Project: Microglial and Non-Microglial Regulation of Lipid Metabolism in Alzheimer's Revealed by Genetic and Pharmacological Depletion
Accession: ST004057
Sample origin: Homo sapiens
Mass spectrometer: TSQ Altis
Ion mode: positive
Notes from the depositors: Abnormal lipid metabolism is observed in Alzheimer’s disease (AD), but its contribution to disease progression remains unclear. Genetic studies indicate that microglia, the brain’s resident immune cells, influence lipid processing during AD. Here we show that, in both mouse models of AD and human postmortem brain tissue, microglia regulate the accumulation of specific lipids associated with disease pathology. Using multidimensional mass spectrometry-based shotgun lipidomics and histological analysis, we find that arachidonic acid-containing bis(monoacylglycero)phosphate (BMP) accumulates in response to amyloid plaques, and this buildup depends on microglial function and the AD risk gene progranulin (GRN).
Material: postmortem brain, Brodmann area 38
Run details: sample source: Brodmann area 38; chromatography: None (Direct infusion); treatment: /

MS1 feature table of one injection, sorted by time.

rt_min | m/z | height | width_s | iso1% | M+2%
0.08 | 923.0 | 1.6e5 | 5 | - | -
0.10 | 895.9 | 2.6e5 | 14 | - | -
0.10 | 893.0 | 1.8e5 | 6 | - | -
0.10 | 981.3 | 1.6e5 | 6 | - | -
0.13 | 558.1 | 2.8e5 | 7 | - | -
0.13 | 865.1 | 2.2e5 | 6 | - | -
0.13 | 871.9 | 1.9e5 | 6 | - | -
0.15 | 596.8 | 2.6e5 | 9 | - | -
0.15 | 619.6 | 2.4e5 | 10 | - | -
0.15 | 982.1 | 1.5e5 | 5 | - | -
0.17 | 899.4 | 2.8e5 | 18 | - | -
0.18 | 858.7 | 2.0e5 | 10 | - | -
0.20 | 865.6 | 2.6e5 | 9 | - | -
0.20 | 956.7 | 2.5e5 | 17 | - | -
0.20 | 940.5 | 2.2e5 | 10 | 79 | -
0.20 | 977.9 | 1.7e5 | 10 | - | -
0.22 | 570.0 | 2.7e5 | 10 | - | -
0.22 | 861.8 | 2.7e5 | 6 | - | -
0.22 | 600.0 | 2.6e5 | 10 | - | -
0.22 | 637.7 | 2.3e5 | 12 | - | -
0.22 | 843.9 | 2.3e5 | 8 | - | -
0.22 | 517.8 | 2.1e5 | 9 | - | -
0.22 | 888.1 | 1.9e5 | 17 | - | -
0.22 | 716.7 | 1.9e5 | 11 | - | -
0.22 | 925.4 | 1.7e5 | 9 | - | -
0.22 | 563.7 | 1.7e5 | 10 | - | -
0.23 | 894.0 | 2.0e5 | 35 | - | -
0.27 | 998.6 | 2.4e5 | 8 | - | -
0.27 | 985.4 | 2.3e5 | 13 | - | -
0.27 | 987.6 | 2.0e5 | 17 | - | -
0.28 | 951.5 | 2.5e5 | 28 | - | -
0.28 | 628.1 | 2.1e5 | 8 | - | -
0.28 | 889.8 | 2.1e5 | 8 | - | -
0.30 | 870.2 | 2.8e5 | 12 | - | -
0.30 | 648.3 | 2.8e5 | 18 | - | -
0.30 | 612.6 | 2.7e5 | 14 | - | -
0.30 | 671.8 | 2.6e5 | 6 | - | -
0.30 | 937.3 | 2.3e5 | 7 | - | -
0.30 | 996.3 | 2.2e5 | 14 | - | -
0.30 | 875.1 | 2.2e5 | 12 | - | -
